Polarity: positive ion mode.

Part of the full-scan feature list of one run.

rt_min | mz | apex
1.51 | 245.002 | 1.1e1
1.51 | 450.990 | 4.2e1
1.51 | 439.992 | 3.9e1
1.51 | 222.065 | 3.6e1
1.51 | 263.964 | 3.0e1
1.52 | 157.019 | 5.1e1
1.52 | 147.033 | 3.9e1
1.52 | 201.961 | 3.1e1
1.52 | 148.059 | 1.5e1
1.52 | 683.929 | 1.5e1
1.52 | 436.993 | 1.0e1
1.53 | 348.082 | 1.6e1
1.54 | 442.981 | 2.5e1
1.54 | 189.127 | 1.7e1
1.54 | 148.063 | 1.5e1
1.54 | 147.081 | 1.2e1
1.56 | 409.030 | 5.1e1
1.56 | 230.998 | 5.0e1
1.56 | 291.964 | 2.4e1
1.56 | 277.038 | 1.4e1
1.57 | 229.160 | 2.7e1
1.57 | 189.045 | 1.1e1
1.59 | 201.964 | 3.0e1
1.59 | 158.967 | 2.8e1
1.59 | 175.114 | 1.6e1
1.59 | 114.968 | 1.1e1
1.60 | 544.150 | 2.6e1
1.60 | 113.969 | 2.2e1
1.60 | 287.988 | 1.5e1
1.61 | 568.145 | 2.4e1
1.64 | 256.137 | 1.5e1
1.65 | 130.970 | 3.0e1
1.65 | 228.969 | 2.8e1
1.66 | 128.958 | 2.7e1
1.67 | 211.968 | 1.5e1
1.69 | 117.940 | 1.3e1
1.71 | 277.034 | 1.1e1
1.73 | 129.025 | 1.8e1
1.73 | 143.039 | 1.1e1
1.73 | 145.935 | 1.5e1
1.73 | 114.976 | 1.1e1
1.74 | 147.047 | 1.3e1
1.76 | 113.966 | 2.7e1
1.76 | 360.145 | 1.2e1
1.77 | 139.007 | 2.1e1
1.77 | 127.042 | 1.5e1
1.77 | 148.064 | 1.3e1
1.78 | 166.066 | 3.9e1
1.78 | 121.069 | 2.0e1
1.78 | 113.032 | 1.8e1
1.78 | 337.093 | 1.8e1
1.78 | 124.052 | 3.0e1
1.78 | 313.581 | 1.6e1
1.78 | 338.113 | 1.5e1
1.78 | 241.160 | 1.3e1
1.78 | 261.066 | 1.2e1
1.78 | 344.106 | 1.0e1
1.79 | 696.092 | 4.4e1
1.79 | 539.137 | 1.0e1
1.80 | 290.569 | 1.5e1
1.81 | 385.093 | 4.7e1
1.81 | 331.062 | 1.2e1
1.83 | 229.159 | 4.4e1
1.83 | 613.157 | 1.4e1
1.83 | 114.968 | 9.1e0
1.83 | 205.038 | 4.2e1
1.84 | 145.020 | 1.7e1
1.84 | 145.929 | 1.1e1
1.86 | 119.053 | 4.0e1
1.86 | 117.943 | 1.0e1
1.87 | 666.080 | 3.9e1
1.88 | 269.165 | 5.0e1
1.88 | 130.055 | 4.6e1
1.88 | 213.980 | 3.0e1
1.88 | 275.568 | 2.0e1
1.88 | 201.998 | 1.0e1
1.89 | 152.061 | 3.5e1
1.89 | 538.138 | 2.4e1
1.89 | 450.204 | 1.9e1
1.89 | 215.984 | 1.3e1
1.89 | 275.022 | 2.6e1
1.89 | 213.126 | 1.3e1
1.91 | 189.130 | 2.8e1
1.92 | 145.015 | 1.6e1
1.93 | 170.050 | 3.5e1
1.94 | 169.017 | 3.6e1
1.94 | 114.975 | 1.4e1
1.95 | 133.110 | 4.9e1
1.96 | 121.072 | 2.1e1
2.00 | 219.137 | 1.6e1
2.03 | 288.207 | 2.1e1
2.04 | 116.073 | 2.2e1
2.05 | 137.053 | 1.5e1
2.09 | 143.117 | 1.2e1
2.09 | 130.014 | 1.1e1
2.11 | 316.164 | 1.1e1
2.12 | 307.082 | 1.4e1
2.14 | 117.942 | 1.0e1
2.15 | 141.964 | 5.1e1
2.16 | 422.120 | 3.0e1
2.16 | 145.935 | 1.3e1
2.18 | 261.148 | 5.1e1
2.19 | 203.089 | 1.4e1
2.20 | 130.971 | 4.8e1
2.20 | 482.117 | 1.2e1
2.21 | 128.954 | 3.7e1
2.22 | 150.059 | 4.5e1
2.22 | 128.957 | 4.1e1
2.24 | 145.937 | 1.2e1
2.24 | 320.020 | 1.0e1
2.26 | 291.087 | 1.0e1
2.27 | 143.965 | 1.3e1
2.27 | 296.131 | 2.3e1
2.30 | 181.071 | 2.3e1
2.31 | 111.022 | 2.2e1
2.33 | 189.129 | 5.1e1
2.33 | 286.144 | 2.7e1
2.33 | 114.973 | 1.4e1
2.33 | 158.009 | 2.1e1
2.35 | 139.032 | 1.6e1
2.36 | 297.114 | 2.3e1
2.36 | 243.054 | 1.6e1
2.37 | 298.113 | 1.1e1
2.38 | 130.015 | 1.1e1
2.38 | 111.982 | 1.1e1
2.38 | 166.085 | 1.1e1
2.39 | 215.144 | 1.9e1
2.39 | 182.974 | 1.4e1
2.40 | 186.962 | 2.9e1
2.43 | 121.092 | 1.5e1
2.43 | 117.937 | 1.5e1
2.43 | 159.971 | 1.0e1
2.44 | 169.052 | 2.4e1
2.45 | 141.963 | 4.2e1
2.45 | 112.964 | 1.0e1
2.45 | 169.979 | 1.0e1
2.46 | 130.973 | 4.1e1
2.46 | 112.959 | 1.3e1
2.46 | 138.056 | 1.1e1
2.49 | 145.935 | 1.5e1
2.49 | 443.173 | 1.1e1
2.49 | 171.158 | 1.0e1
2.50 | 286.188 | 2.1e1
2.51 | 189.963 | 4.6e1
2.52 | 171.031 | 2.2e1
2.55 | 103.056 | 5.0e1
2.55 | 550.161 | 1.2e1
2.55 | 149.064 | 4.8e1
2.57 | 398.146 | 1.7e1
2.59 | 137.063 | 4.2e1
2.59 | 158.004 | 1.8e1
2.60 | 434.162 | 4.7e1
2.60 | 398.156 | 1.3e1
2.60 | 434.170 | 3.9e1
2.64 | 317.195 | 2.1e1
2.64 | 422.168 | 1.1e1
2.65 | 370.004 | 4.7e1
2.65 | 155.036 | 2.6e1
2.66 | 137.026 | 1.1e1
2.66 | 139.031 | 1.0e1
2.68 | 123.054 | 1.1e1
2.69 | 186.965 | 2.9e1
2.70 | 159.974 | 1.1e1
2.71 | 202.113 | 4.8e1
2.71 | 242.105 | 3.4e1
2.71 | 360.222 | 1.3e1
2.72 | 130.971 | 5.0e1
2.72 | 158.084 | 1.0e1
2.72 | 112.966 | 9.9e0
2.72 | 132.105 | 9.2e0
2.73 | 173.133 | 1.7e1
2.73 | 112.960 | 1.0e1
2.74 | 279.147 | 3.6e1
2.75 | 177.060 | 9.9e0
2.77 | 158.007 | 2.3e1
2.77 | 111.020 | 1.7e1
2.77 | 442.207 | 1.3e1
2.78 | 404.155 | 4.2e1
2.78 | 117.942 | 1.4e1
2.82 | 115.970 | 1.1e1
2.84 | 186.965 | 2.9e1
2.84 | 145.934 | 1.3e1
2.85 | 100.510 | 1.0e1
2.86 | 132.105 | 1.8e1
2.87 | 102.013 | 9.1e0
2.88 | 143.967 | 1.2e1
2.90 | 128.956 | 5.1e1
2.92 | 115.970 | 1.1e1
2.93 | 135.106 | 3.0e1
2.95 | 332.226 | 2.4e1
2.96 | 130.971 | 4.7e1
2.96 | 139.029 | 1.2e1
2.97 | 111.985 | 1.4e1
2.98 | 189.060 | 1.0e1
3.02 | 145.937 | 1.8e1
3.03 | 114.971 | 1.3e1
3.03 | 112.019 | 1.1e1
3.04 | 114.976 | 1.6e1
3.04 | 115.966 | 1.6e1
3.04 | 117.935 | 1.1e1
3.05 | 136.066 | 1.3e1
3.05 | 131.078 | 1.1e1
3.07 | 206.049 | 1.3e1
3.08 | 231.176 | 5.1e1
3.09 | 253.123 | 4.9e1
3.09 | 116.074 | 1.0e1
3.10 | 186.965 | 2.6e1
3.10 | 115.969 | 1.2e1
3.10 | 100.512 | 1.0e1
3.13 | 112.961 | 1.2e1
3.16 | 186.962 | 3.4e1
3.16 | 158.005 | 2.5e1
3.17 | 130.014 | 1.0e1
3.20 | 146.065 | 5.1e1
3.20 | 237.095 | 2.0e1
3.20 | 130.068 | 1.9e1
3.20 | 141.962 | 3.9e1
3.21 | 593.203 | 5.1e1
3.22 | 113.059 | 1.1e1
3.23 | 111.024 | 2.5e1
3.23 | 158.086 | 1.7e1
3.26 | 562.261 | 2.6e1
3.27 | 158.011 | 2.7e1
3.30 | 145.937 | 1.4e1
3.31 | 130.969 | 4.5e1
3.31 | 114.972 | 1.3e1
3.32 | 169.058 | 1.7e1
3.32 | 112.021 | 1.1e1
3.33 | 130.013 | 1.4e1
3.34 | 100.512 | 1.0e1
3.35 | 730.185 | 1.3e1
3.36 | 141.965 | 4.4e1
3.37 | 156.969 | 1.1e1
3.37 | 581.156 | 1.5e1
3.38 | 599.167 | 2.6e1
3.38 | 115.967 | 1.3e1
3.39 | 190.057 | 2.0e1
3.41 | 568.122 | 1.1e1
3.43 | 444.216 | 1.4e1
3.43 | 154.991 | 1.2e1
3.44 | 130.014 | 1.3e1
3.45 | 159.969 | 1.1e1
3.46 | 433.054 | 1.1e1
3.47 | 111.991 | 1.2e1
3.49 | 473.280 | 1.5e1
3.49 | 112.020 | 1.3e1
3.50 | 145.933 | 1.3e1
3.51 | 130.971 | 4.9e1
3.51 | 128.955 | 4.4e1
3.51 | 611.168 | 4.1e1
3.54 | 158.009 | 2.2e1
3.54 | 437.180 | 1.3e1
3.54 | 112.961 | 1.3e1
3.55 | 163.098 | 2.9e1
3.55 | 127.079 | 2.6e1
3.55 | 363.105 | 1.7e1
3.55 | 115.968 | 1.2e1
3.56 | 113.969 | 4.7e1
3.57 | 334.035 | 3.0e1
3.58 | 295.135 | 3.5e1
3.59 | 145.937 | 1.6e1
3.59 | 147.051 | 1.3e1
3.59 | 110.020 | 1.4e1
3.61 | 597.146 | 2.4e1
3.62 | 634.068 | 2.8e1
3.63 | 130.010 | 1.1e1
3.63 | 143.963 | 1.0e1
3.64 | 130.164 | 1.8e1
3.64 | 112.959 | 9.4e0
3.66 | 727.215 | 4.5e1
3.68 | 186.966 | 3.0e1
3.69 | 147.047 | 3.8e1
3.69 | 112.018 | 1.2e1
3.69 | 100.509 | 1.1e1
3.69 | 102.018 | 1.1e1
3.69 | 115.970 | 1.0e1
3.69 | 117.934 | 9.1e0
3.70 | 128.958 | 3.9e1
3.70 | 263.149 | 2.0e1
3.70 | 102.014 | 1.3e1
3.70 | 128.953 | 4.9e1
3.70 | 773.218 | 1.8e1
3.72 | 743.214 | 3.0e1
3.72 | 744.204 | 1.0e1
3.73 | 582.150 | 1.8e1
3.75 | 158.004 | 2.3e1
3.75 | 727.206 | 2.1e1
3.75 | 667.862 | 1.7e1
3.75 | 130.012 | 1.1e1
3.75 | 668.354 | 1.6e1
3.76 | 111.021 | 3.2e1
3.76 | 408.180 | 2.8e1
3.79 | 619.118 | 2.3e1
3.80 | 635.071 | 4.7e1
3.80 | 1796.391 | 2.2e1
3.80 | 1219.234 | 1.0e1
3.80 | 600.119 | 1.0e1
3.81 | 603.135 | 4.9e1
3.81 | 293.118 | 3.3e1
3.81 | 318.041 | 2.2e1
3.81 | 724.060 | 1.7e1
3.81 | 338.552 | 3.2e1
3.81 | 318.536 | 1.3e1
3.81 | 794.145 | 1.3e1
3.82 | 207.069 | 1.6e1
3.83 | 728.201 | 2.1e1
3.84 | 158.008 | 2.5e1
3.86 | 408.192 | 5.1e1
3.86 | 1215.231 | 3.9e1
3.86 | 338.547 | 2.6e1
3.86 | 597.164 | 2.7e1
3.86 | 1163.289 | 1.9e1
3.86 | 339.551 | 1.4e1
3.86 | 925.648 | 1.0e1
3.87 | 600.107 | 4.1e1
3.87 | 1199.222 | 3.1e1
3.87 | 599.604 | 2.4e1
3.87 | 225.151 | 1.9e1
3.88 | 1146.322 | 3.5e1
3.88 | 588.149 | 1.6e1
3.89 | 1129.322 | 3.7e1
3.89 | 548.146 | 3.0e1
3.89 | 1182.214 | 2.0e1
3.89 | 1184.255 | 1.2e1
3.89 | 110.022 | 9.1e0
3.92 | 612.720 | 2.9e1
3.93 | 1275.243 | 3.3e1
3.93 | 545.052 | 1.6e1
3.94 | 627.163 | 3.1e1
3.95 | 141.962 | 3.0e1
3.96 | 145.936 | 1.3e1
3.97 | 729.235 | 1.7e1
3.97 | 113.965 | 4.1e1
3.97 | 115.971 | 1.1e1
3.97 | 112.019 | 1.0e1
3.99 | 186.960 | 3.5e1
3.99 | 110.021 | 1.0e1
4.01 | 111.022 | 3.2e1
4.02 | 130.972 | 4.7e1
4.02 | 141.965 | 3.4e1
4.02 | 133.104 | 9.8e0
4.03 | 109.069 | 1.0e1
4.03 | 653.315 | 5.1e1
4.03 | 110.018 | 1.2e1
4.05 | 1185.238 | 3.6e1
4.05 | 280.033 | 1.8e1
4.06 | 1151.297 | 2.9e1
4.06 | 660.099 | 1.6e1
4.07 | 597.162 | 1.2e1
4.08 | 478.573 | 2.5e1
4.08 | 620.086 | 1.8e1
4.09 | 436.027 | 3.0e1
4.11 | 186.963 | 2.8e1
4.11 | 452.036 | 1.3e1
4.12 | 447.096 | 1.6e1
4.15 | 618.564 | 2.0e1
4.15 | 584.109 | 1.4e1
4.15 | 141.058 | 1.2e1
4.16 | 1130.311 | 3.7e1
4.16 | 664.074 | 3.5e1
4.16 | 591.620 | 2.8e1
4.16 | 603.120 | 2.3e1
4.16 | 331.558 | 2.2e1
4.16 | 549.168 | 1.5e1
4.16 | 900.655 | 1.2e1
4.17 | 665.086 | 3.3e1
4.17 | 330.554 | 3.2e1
4.17 | 660.111 | 1.1e1
4.20 | 177.061 | 1.6e1
4.21 | 102.016 | 1.3e1
4.22 | 757.231 | 2.2e1
4.23 | 656.216 | 1.9e1
4.23 | 112.963 | 1.3e1
4.23 | 112.019 | 1.3e1
4.24 | 159.969 | 1.2e1
4.25 | 141.962 | 3.1e1
4.25 | 111.989 | 1.5e1
4.26 | 145.933 | 1.2e1
4.28 | 650.092 | 3.9e1
4.28 | 633.118 | 2.6e1
4.28 | 100.510 | 1.1e1
4.29 | 1245.262 | 2.4e1
4.29 | 325.043 | 1.7e1
4.29 | 648.578 | 1.6e1
4.30 | 339.075 | 3.7e1
4.30 | 633.130 | 2.1e1
4.30 | 618.166 | 1.2e1
4.31 | 577.155 | 2.6e1
4.32 | 787.240 | 1.6e1
4.33 | 279.174 | 3.1e1
4.34 | 130.011 | 9.1e0
4.35 | 141.965 | 3.7e1
4.35 | 128.953 | 3.5e1
4.35 | 115.967 | 1.5e1
4.36 | 128.956 | 4.8e1
4.36 | 612.174 | 1.3e1
4.36 | 171.998 | 1.0e1
4.37 | 239.132 | 3.5e1
4.37 | 742.210 | 1.6e1
4.38 | 154.995 | 1.0e1
